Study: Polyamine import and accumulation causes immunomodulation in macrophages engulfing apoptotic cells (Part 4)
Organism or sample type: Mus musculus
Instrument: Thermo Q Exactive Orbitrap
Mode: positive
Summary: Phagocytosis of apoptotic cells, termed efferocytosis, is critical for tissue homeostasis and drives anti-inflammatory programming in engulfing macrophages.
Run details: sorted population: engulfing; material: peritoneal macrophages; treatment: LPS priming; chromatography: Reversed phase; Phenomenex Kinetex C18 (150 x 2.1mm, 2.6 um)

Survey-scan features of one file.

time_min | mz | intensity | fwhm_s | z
0.77 | 373.911 | 1.0e5 | 4 | -
0.77 | 209.983 | 9.6e4 | 7 | -
0.77 | 139.112 | 7.8e4 | 61 | -
0.77 | 228.898 | 7.4e4 | 15 | -
0.77 | 211.983 | 6.4e4 | 10 | -
0.77 | 354.866 | 6.1e4 | 5 | -
0.77 | 256.889 | 5.0e4 | 5 | -
0.77 | 226.959 | 4.9e4 | 4 | -
0.77 | 452.842 | 4.3e4 | 3 | -
0.77 | 101.096 | 4.0e4 | 3 | -
0.78 | 275.934 | 3.7e5 | 8 | -
0.78 | 231.903 | 2.2e5 | 11 | -
0.78 | 203.139 | 7.8e4 | 8 | -
0.78 | 237.913 | 6.8e4 | 8 | -
0.78 | 332.884 | 5.7e4 | 3 | -
0.78 | 148.097 | 5.0e4 | 8 | -
0.78 | 293.906 | 4.1e4 | 4 | -
0.78 | 236.994 | 6.6e4 | 7 | -
0.78 | 186.118 | 4.3e4 | 4 | -
0.78 | 269.925 | 3.7e4 | 4 | -
0.79 | 88.076 | 1.6e6 | 13 | -
0.79 | 186.930 | 1.0e5 | 12 | -
0.79 | 348.069 | 6.9e4 | 6 | -
0.79 | 241.216 | 6.1e4 | 56 | -
0.79 | 83.065 | 5.4e4 | 3 | -
0.79 | 241.973 | 5.2e4 | 10 | -
0.79 | 211.169 | 4.9e4 | 11 | -
0.79 | 133.097 | 4.3e4 | 3 | -
0.80 | 218.984 | 1.5e6 | 13 | -
0.80 | 113.071 | 1.4e6 | 65 | 1
0.80 | 103.051 | 1.2e6 | 78 | -
0.80 | 156.984 | 7.9e5 | 17 | -
0.80 | 160.097 | 3.8e5 | 76 | -
0.80 | 270.933 | 3.5e5 | 8 | -
0.80 | 198.010 | 3.5e5 | 5 | -
0.80 | 72.045 | 2.6e5 | 63 | -
0.80 | 158.981 | 2.6e5 | 15 | -
0.80 | 115.087 | 2.4e5 | 64 | -
0.80 | 112.076 | 2.2e5 | 65 | -
0.80 | 174.994 | 2.1e5 | 16 | -
0.80 | 170.957 | 1.7e5 | 12 | -
0.80 | 235.916 | 1.7e5 | 9 | -
0.80 | 142.086 | 1.7e5 | 71 | -
0.80 | 173.916 | 1.6e5 | 10 | -
0.80 | 297.916 | 1.4e5 | 7 | -
0.80 | 184.933 | 1.4e5 | 13 | -
0.80 | 210.009 | 1.3e5 | 9 | -
0.80 | 245.945 | 1.0e5 | 7 | -
0.80 | 264.989 | 1.0e5 | 12 | -
0.80 | 209.987 | 9.9e4 | 13 | -
0.80 | 260.010 | 8.8e4 | 6 | -
0.80 | 205.971 | 7.5e4 | 10 | -
0.80 | 216.939 | 7.5e4 | 5 | -
0.80 | 130.018 | 7.1e4 | 7 | -
0.80 | 247.979 | 6.5e4 | 6 | -
0.80 | 196.909 | 6.5e4 | 11 | -
0.80 | 198.906 | 6.2e4 | 10 | -
0.80 | 189.010 | 6.0e4 | 4 | -
0.80 | 186.971 | 5.7e4 | 11 | -
0.80 | 272.861 | 5.6e4 | 7 | -
0.80 | 104.046 | 5.5e4 | 10 | -
0.80 | 192.032 | 4.7e4 | 5 | -
0.80 | 214.987 | 4.5e4 | 4 | -
0.80 | 186.112 | 4.2e4 | 2 | -
0.80 | 187.133 | 3.5e4 | 3 | -
0.80 | 75.056 | 1.2e6 | 64 | -
0.80 | 229.906 | 6.8e5 | 10 | -
0.80 | 234.956 | 5.3e5 | 13 | 1
0.80 | 168.961 | 2.8e5 | 12 | -
0.80 | 203.974 | 2.2e5 | 11 | -
0.80 | 169.006 | 1.8e5 | 7 | -
0.80 | 168.982 | 1.2e5 | 10 | -
0.80 | 272.929 | 1.2e5 | 7 | -
0.80 | 205.003 | 8.9e4 | 6 | -
0.80 | 238.952 | 8.6e4 | 13 | -
0.80 | 132.984 | 7.4e4 | 14 | -
0.80 | 176.991 | 7.0e4 | 12 | -
0.80 | 160.977 | 5.8e4 | 6 | -
0.80 | 349.053 | 5.6e4 | 4 | -
0.80 | 151.075 | 5.5e4 | 58 | -
0.80 | 130.123 | 5.1e4 | 9 | -
0.80 | 169.013 | 4.6e4 | 6 | -
0.80 | 227.911 | 4.3e4 | 4 | -
0.80 | 274.900 | 4.1e4 | 4 | -
0.80 | 159.101 | 3.8e4 | 2 | -
0.81 | 114.055 | 4.9e5 | 75 | -
0.81 | 117.102 | 3.4e5 | 6 | -
0.81 | 210.127 | 2.2e5 | 75 | 1
0.81 | 163.956 | 8.8e4 | 10 | -
0.81 | 156.077 | 4.1e4 | 4 | -
0.81 | 127.979 | 3.5e5 | 8 | -
0.81 | 177.957 | 2.9e5 | 16 | -
0.81 | 158.012 | 1.9e5 | 9 | -
0.81 | 224.948 | 1.6e5 | 11 | -
0.81 | 99.092 | 7.3e4 | 7 | -
0.81 | 275.959 | 4.8e4 | 3 | -
0.81 | 224.963 | 4.5e4 | 5 | -
0.81 | 201.985 | 4.2e4 | 6 | -
0.82 | 146.081 | 2.5e5 | 78 | -
0.82 | 119.082 | 1.1e5 | 11 | -
0.82 | 106.087 | 1.0e5 | 5 | -
0.82 | 140.071 | 7.9e4 | 17 | -
0.82 | 136.035 | 5.9e4 | 8 | -
0.82 | 308.090 | 3.8e5 | 3 | -
0.82 | 104.071 | 3.0e5 | 21 | -
0.82 | 145.990 | 2.5e5 | 8 | -
0.82 | 374.041 | 6.3e4 | 2 | -
0.83 | 106.539 | 1.4e5 | 8 | -
0.83 | 140.996 | 1.3e5 | 15 | -
0.83 | 95.032 | 1.3e5 | 6 | -
0.83 | 106.521 | 8.1e4 | 7 | -
0.83 | 145.097 | 7.3e4 | 59 | -
0.83 | 134.039 | 6.3e4 | 7 | -
0.83 | 307.082 | 4.9e4 | 1 | -
0.84 | 97.534 | 3.2e5 | 8 | -
0.84 | 283.262 | 6.7e4 | 59 | -
0.84 | 115.039 | 6.1e4 | 8 | -
0.84 | 113.096 | 4.8e4 | 28 | -
0.84 | 137.046 | 1.0e6 | 3 | 1
0.84 | 105.520 | 1.7e5 | 8 | -
0.84 | 86.026 | 1.1e5 | 7 | -
0.84 | 173.985 | 1.0e5 | 7 | -
0.84 | 182.103 | 7.6e4 | 3 | -
0.84 | 180.958 | 7.3e4 | 11 | -
0.84 | 119.001 | 6.3e4 | 3 | -
0.84 | 194.975 | 3.8e4 | 2 | -
0.85 | 166.053 | 3.1e5 | 2 | -
0.85 | 215.016 | 5.8e4 | 2 | -
0.85 | 193.930 | 2.2e5 | 14 | -
0.85 | 223.963 | 1.8e5 | 14 | -
0.85 | 153.041 | 1.5e5 | 2 | -
0.85 | 186.993 | 7.7e4 | 12 | -
0.86 | 182.029 | 2.2e5 | 11 | -
0.86 | 121.040 | 1.9e5 | 2 | -
0.86 | 140.988 | 5.8e4 | 7 | -
0.86 | 173.117 | 5.1e4 | 6 | -
0.86 | 141.054 | 4.4e4 | 4 | -
0.86 | 170.117 | 4.3e4 | 2 | -
0.87 | 99.014 | 1.9e5 | 5 | -
0.87 | 269.087 | 7.8e4 | 8 | -
0.87 | 165.055 | 6.8e4 | 6 | -
0.87 | 187.107 | 4.4e4 | 7 | -
0.87 | 186.112 | 4.2e4 | 4 | -
0.88 | 182.081 | 4.0e5 | 6 | -
0.88 | 186.008 | 8.4e4 | 11 | -
0.88 | 99.013 | 5.7e4 | 9 | -
0.88 | 143.081 | 5.1e5 | 68 | -
0.88 | 144.065 | 4.4e5 | 65 | -
0.88 | 190.987 | 2.4e5 | 11 | -
0.88 | 124.051 | 1.5e5 | 70 | -
0.88 | 114.972 | 9.2e4 | 12 | -
0.88 | 135.965 | 7.5e4 | 17 | -
0.88 | 268.103 | 5.6e4 | 5 | -
0.88 | 83.086 | 5.3e4 | 4 | -
0.88 | 116.972 | 4.5e4 | 2 | -
0.89 | 128.951 | 8.3e5 | 14 | -
0.89 | 169.977 | 6.8e5 | 20 | 1
0.89 | 70.066 | 5.3e5 | 73 | -
0.89 | 195.968 | 4.5e5 | 16 | -
0.89 | 149.940 | 3.1e5 | 14 | -
0.89 | 322.076 | 2.9e5 | 5 | -
0.89 | 146.961 | 2.1e5 | 14 | -
0.89 | 115.958 | 1.9e5 | 14 | -
0.89 | 123.044 | 1.4e5 | 64 | -
0.89 | 211.940 | 1.1e5 | 14 | -
0.89 | 151.937 | 1.1e5 | 12 | -
0.89 | 175.942 | 9.4e4 | 9 | -
0.89 | 252.943 | 8.6e4 | 17 | -
0.89 | 85.051 | 6.5e4 | 33 | -
0.89 | 115.039 | 6.5e4 | 4 | -
0.89 | 162.992 | 6.4e4 | 9 | -
0.89 | 117.955 | 6.3e4 | 16 | -
0.89 | 344.058 | 5.9e4 | 4 | -
0.89 | 104.529 | 5.3e4 | 2 | -
0.89 | 159.065 | 4.1e4 | 3 | -
0.89 | 131.930 | 2.2e5 | 16 | -
0.89 | 111.985 | 1.4e5 | 15 | -
0.89 | 126.956 | 5.2e4 | 8 | -
0.89 | 110.519 | 4.9e4 | 3 | -
0.89 | 123.092 | 4.2e4 | 3 | -
0.90 | 153.127 | 4.4e4 | 6 | -
0.90 | 155.993 | 1.5e5 | 8 | -
0.91 | 167.982 | 4.9e4 | 10 | -
0.92 | 238.927 | 1.4e5 | 15 | -
0.92 | 228.978 | 7.5e4 | 16 | -
0.92 | 86.025 | 4.5e4 | 14 | -
0.92 | 176.927 | 4.4e4 | 6 | -
0.92 | 173.977 | 4.1e4 | 2 | -
0.93 | 158.081 | 1.1e6 | 64 | -
0.93 | 214.003 | 5.5e5 | 13 | -
0.93 | 89.507 | 4.0e5 | 19 | -
0.93 | 109.023 | 3.1e5 | 16 | -
0.93 | 168.013 | 2.2e5 | 11 | -
0.93 | 133.968 | 2.2e5 | 15 | -
0.93 | 176.952 | 1.0e5 | 21 | -
0.93 | 190.979 | 9.9e4 | 27 | -
0.93 | 139.963 | 7.6e4 | 16 | -
0.93 | 126.989 | 7.3e4 | 3 | -
0.93 | 115.039 | 6.7e4 | 6 | -
0.93 | 138.495 | 6.2e4 | 7 | -
